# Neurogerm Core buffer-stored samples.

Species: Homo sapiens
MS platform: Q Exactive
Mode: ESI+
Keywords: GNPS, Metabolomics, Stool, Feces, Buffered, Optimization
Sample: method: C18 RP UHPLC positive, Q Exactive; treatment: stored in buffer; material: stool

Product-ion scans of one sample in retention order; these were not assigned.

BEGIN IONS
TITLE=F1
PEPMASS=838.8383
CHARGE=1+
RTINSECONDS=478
90.977 43
137.992 2
158.964 49
214.094 2
226.952 100
294.937 7
362.927 13
430.913 12
END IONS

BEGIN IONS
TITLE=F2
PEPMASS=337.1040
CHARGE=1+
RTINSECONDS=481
65.983 4
80.948 8
82.945 5
90.977 27
95.049 18
184.890 8
220.980 5
277.253 5
296.149 9
337.104 100
END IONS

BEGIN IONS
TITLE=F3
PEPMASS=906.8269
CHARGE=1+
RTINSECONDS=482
90.977 48
97.962 3
115.881 3
158.964 55
226.952 100
330.230 3
362.927 17
398.264 4
430.914 6
END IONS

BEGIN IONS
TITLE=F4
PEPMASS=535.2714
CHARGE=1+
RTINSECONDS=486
89.060 23
133.086 8
152.023 52
410.325 6
434.259 6
535.270 100
END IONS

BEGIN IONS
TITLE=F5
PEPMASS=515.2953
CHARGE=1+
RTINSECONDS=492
57.070 2
89.060 4
90.977 11
133.086 4
158.964 3
184.889 3
226.951 3
387.288 3
447.308 100
448.312 13
END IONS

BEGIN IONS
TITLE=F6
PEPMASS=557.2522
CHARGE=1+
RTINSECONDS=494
59.050 3
80.948 55
90.900 3
90.977 63
114.868 3
121.036 3
139.817 5
149.158 4
158.964 37
216.923 68
226.952 57
382.903 3
557.253 100
END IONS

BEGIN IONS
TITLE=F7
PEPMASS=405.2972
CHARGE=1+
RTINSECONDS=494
60.056 3
61.049 3
64.978 3
90.976 4
155.815 4
168.062 4
184.889 15
268.992 4
278.806 4
331.205 4
360.324 25
405.301 100
END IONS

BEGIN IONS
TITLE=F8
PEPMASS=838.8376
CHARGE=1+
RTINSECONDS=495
90.977 34
158.964 56
226.952 100
279.911 2
294.939 2
326.308 2
362.927 17
430.913 11
662.163 2
677.434 2
697.632 3
END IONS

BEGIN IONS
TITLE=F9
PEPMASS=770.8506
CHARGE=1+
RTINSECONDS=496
90.977 46
158.964 57
226.952 100
362.927 19
382.370 2
430.917 3
703.410 2
END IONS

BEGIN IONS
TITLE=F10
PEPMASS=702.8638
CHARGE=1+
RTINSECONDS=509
90.977 50
158.964 59
226.952 100
294.938 4
362.927 17
430.912 3
END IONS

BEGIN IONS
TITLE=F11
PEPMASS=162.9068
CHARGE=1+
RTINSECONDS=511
73.072 17
76.056 17
81.908 20
105.034 100
END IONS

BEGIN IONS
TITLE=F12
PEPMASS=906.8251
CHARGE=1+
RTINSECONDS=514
90.977 36
158.964 50
226.952 100
294.940 3
300.038 2
362.927 12
430.916 15
789.862 2
END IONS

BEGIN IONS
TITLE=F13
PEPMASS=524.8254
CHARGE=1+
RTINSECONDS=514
158.964 4
184.889 100
185.889 3
241.153 3
252.876 67
253.877 4
320.864 54
444.302 3
462.313 3
END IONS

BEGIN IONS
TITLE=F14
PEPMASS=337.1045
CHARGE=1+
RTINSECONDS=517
73.877 4
80.948 5
82.944 6
90.977 52
158.965 9
159.967 6
164.836 5
182.155 5
184.889 34
200.863 6
204.200 5
216.090 5
296.151 10
337.104 100
END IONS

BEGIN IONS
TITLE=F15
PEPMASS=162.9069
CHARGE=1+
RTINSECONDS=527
70.050 16
95.029 17
105.034 72
139.988 100
END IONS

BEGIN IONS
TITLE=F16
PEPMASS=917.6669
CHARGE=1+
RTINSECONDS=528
57.070 16
89.060 4
90.977 4
116.071 2
121.065 3
147.080 4
158.964 2
204.123 3
233.190 7
254.211 100
255.215 2
277.214 6
298.237 49
342.262 2
END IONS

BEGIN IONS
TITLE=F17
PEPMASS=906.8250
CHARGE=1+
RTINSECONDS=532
90.977 33
158.964 44
226.952 100
362.925 17
430.914 9
497.050 2
END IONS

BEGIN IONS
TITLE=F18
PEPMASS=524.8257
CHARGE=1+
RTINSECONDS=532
90.977 2
184.889 100
185.890 4
204.866 2
252.876 70
253.877 2
320.864 42
388.852 7
END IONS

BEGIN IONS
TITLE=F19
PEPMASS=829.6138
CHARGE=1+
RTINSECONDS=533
57.070 9
73.029 2
90.977 10
121.065 4
158.964 9
216.922 8
226.952 15
233.190 6
254.211 100
255.215 7
277.216 8
298.237 36
386.291 2
630.418 4
END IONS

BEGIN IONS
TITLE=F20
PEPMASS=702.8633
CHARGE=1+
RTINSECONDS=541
90.977 48
158.964 54
226.952 100
294.938 5
362.926 18
430.914 3
END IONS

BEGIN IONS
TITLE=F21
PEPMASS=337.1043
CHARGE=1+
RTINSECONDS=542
64.977 8
85.962 5
90.977 82
92.045 6
94.890 5
158.964 36
159.968 6
184.889 73
200.863 12
226.953 9
254.137 6
296.152 9
337.105 100
END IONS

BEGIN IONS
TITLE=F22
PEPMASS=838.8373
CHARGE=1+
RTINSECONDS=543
90.977 40
158.964 49
226.952 100
294.938 5
362.927 16
430.915 12
END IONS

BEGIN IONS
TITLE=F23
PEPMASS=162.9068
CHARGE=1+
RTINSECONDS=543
71.067 7
82.997 8
136.086 8
139.988 100
156.089 7
END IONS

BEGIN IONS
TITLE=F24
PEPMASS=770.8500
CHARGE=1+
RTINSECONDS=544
90.977 47
158.964 56
226.952 100
294.938 4
362.926 14
430.913 7
END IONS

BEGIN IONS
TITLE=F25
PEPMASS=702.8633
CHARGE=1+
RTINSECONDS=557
90.977 44
158.964 50
226.952 100
294.938 4
362.926 13
END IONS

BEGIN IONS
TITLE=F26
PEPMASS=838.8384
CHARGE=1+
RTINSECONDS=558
90.977 34
158.964 51
226.952 100
294.936 2
362.926 17
430.914 11
END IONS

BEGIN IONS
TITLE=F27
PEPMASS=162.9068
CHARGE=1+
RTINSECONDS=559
67.042 7
80.948 7
139.988 100
END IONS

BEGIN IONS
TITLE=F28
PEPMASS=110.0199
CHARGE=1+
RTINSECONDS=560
69.045 8
87.004 100
88.004 7
93.045 4
96.009 15
97.009 8
END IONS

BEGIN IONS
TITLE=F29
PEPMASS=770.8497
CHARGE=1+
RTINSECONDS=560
90.977 45
158.964 53
226.952 100
294.938 5
309.278 9
362.926 19
430.914 5
END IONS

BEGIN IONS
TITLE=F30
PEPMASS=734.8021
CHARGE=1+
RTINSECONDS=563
54.029 2
59.959 2
90.977 48
158.964 62
182.106 3
226.951 100
272.041 3
294.937 3
305.154 3
334.656 4
362.927 4
404.973 3
END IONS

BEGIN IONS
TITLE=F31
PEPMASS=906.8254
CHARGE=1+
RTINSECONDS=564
90.977 41
124.861 2
158.964 57
170.854 3
226.952 100
362.925 16
430.915 15
720.159 3
724.379 3
END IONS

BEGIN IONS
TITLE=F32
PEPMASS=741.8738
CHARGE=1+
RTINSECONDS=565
62.982 4
76.017 4
83.892 4
90.977 54
129.988 77
158.964 37
189.882 4
197.975 20
210.776 5
226.952 63
265.962 100
320.195 5
362.924 5
469.322 6
END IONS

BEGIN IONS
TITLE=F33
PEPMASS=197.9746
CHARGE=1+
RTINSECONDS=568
57.948 3
62.982 100
90.976 4
106.115 2
129.987 73
158.154 3
161.854 3
180.138 11
END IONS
